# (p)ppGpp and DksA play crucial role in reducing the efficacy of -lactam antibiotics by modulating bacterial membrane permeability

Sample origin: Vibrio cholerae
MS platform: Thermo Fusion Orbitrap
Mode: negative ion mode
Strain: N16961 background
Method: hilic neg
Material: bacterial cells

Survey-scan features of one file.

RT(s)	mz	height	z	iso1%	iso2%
1250	518.615	5.0e3	-	-	-
1250	387.276	4.9e3	-	-	-
1252	248.811	3.2e4	-	-	-
1252	404.747	1.0e4	-	-	-
1252	518.698	9.2e3	-	-	-
1254	384.727	7.1e3	-	-	-
1254	434.755	6.7e3	-	-	-
1255	594.629	5.7e3	-	-	-
1255	206.879	5.0e3	-	-	-
1257	346.771	1.2e4	-	-	-
1257	402.749	7.1e3	-	-	-
1257	93.009	5.1e3	-	-	-
1259	161.945	1.4e4	-	-	-
1259	286.807	9.9e3	-	-	-
1259	92.933	7.4e3	-	-	-
1259	134.944	6.3e3	-	-	-
1259	123.056	5.6e3	-	-	-
1259	690.525	5.0e3	-	-	-
1261	420.721	1.7e4	-	-	-
1261	306.770	1.5e4	-	-	-
1261	520.678	8.6e3	-	-	-
1261	502.724	6.9e3	-	-	-
1261	534.646	5.4e3	-	-	-
1261	372.794	5.0e3	-	-	-
1261	536.586	5.0e3	-	-	-
1262	422.719	1.0e4	-	-	-
1262	436.753	9.5e3	-	-	-
1262	243.006	6.5e3	-	-	-
1262	474.691	6.0e3	-	-	-
1262	225.186	4.8e3	-	-	-
1264	362.737	7.6e3	-	-	-
1264	582.678	5.6e3	-	-	-
1264	566.589	4.9e3	-	-	-
1266	238.801	2.1e4	-	-	-
1266	324.741	1.5e4	-	-	-
1266	378.711	9.1e3	-	-	-
1266	117.955	8.1e3	-	-	-
1266	386.724	6.4e3	-	-	-
1266	498.649	5.7e3	-	-	-
1266	450.646	5.6e3	-	-	-
1266	285.271	5.3e3	-	-	-
1266	536.644	5.2e3	-	-	-
1268	322.744	3.0e4	-	-	-
1268	304.773	1.5e4	-	-	-
1268	666.481	5.1e3	-	-	-
1269	396.677	1.8e4	-	-	-
1269	496.651	8.2e3	-	-	-
1269	414.705	7.4e3	-	-	-
1269	668.478	5.7e3	-	-	-
1269	360.739	5.2e3	-	-	-
1269	86.025	5.0e3	-	-	-
1269	498.631	4.9e3	-	-	-
1271	376.713	8.2e3	-	-	-
1271	406.745	5.9e3	-	-	-
1273	320.747	2.7e4	-	-	-
1273	71.014	7.3e3	-	-	-
1273	436.669	6.9e3	-	-	-
1273	142.051	6.3e3	-	-	-
1275	492.657	6.8e3	-	-	-
1275	576.658	6.4e3	-	-	-
1275	394.737	6.3e3	-	-	-
1275	398.731	5.7e3	-	-	-
1275	310.935	4.9e3	-	-	-
1277	568.586	8.0e3	-	-	-
1277	550.619	6.4e3	-	-	-
1277	127.076	4.9e3	-	-	-
1278	134.926	3.5e4	-	-	-
1278	380.703	1.0e4	-	-	-
1278	378.705	7.5e3	-	-	-
1278	151.040	5.5e3	-	-	-
1278	452.638	5.4e3	-	-	-
1278	118.918	5.3e3	-	-	-
1280	240.798	2.3e4	-	-	-
1280	308.768	6.4e3	-	-	-
1280	610.519	4.9e3	-	-	-
1282	418.724	1.3e4	-	-	-
1282	454.635	1.2e4	-	-	-
1282	256.882	7.2e3	-	-	-
1282	496.633	7.0e3	-	-	-
1282	158.127	6.1e3	-	-	-
1282	108.021	6.1e3	-	-	-
1282	85.029	5.7e3	-	-	-
1282	400.671	5.5e3	-	-	-
1284	398.674	1.2e4	-	-	-
1284	466.591	7.3e3	-	-	-
1284	382.700	6.8e3	-	-	-
1284	572.581	6.3e3	-	-	-
1284	480.677	5.9e3	-	-	-
1284	376.684	5.5e3	-	-	-
1285	494.654	1.1e4	-	-	-
1285	478.680	9.1e3	-	-	-
1285	169.877	7.7e3	-	-	-
1285	100.964	5.3e3	-	-	-
1285	344.931	5.0e3	-	-	-
1287	250.982	1.0e4	-	-	-
1287	136.040	5.8e3	-	-	-
1287	159.103	4.8e3	-	-	-
1289	570.584	8.7e3	-	-	-
1289	606.495	7.5e3	-	-	-
1289	101.981	5.7e3	-	-	-
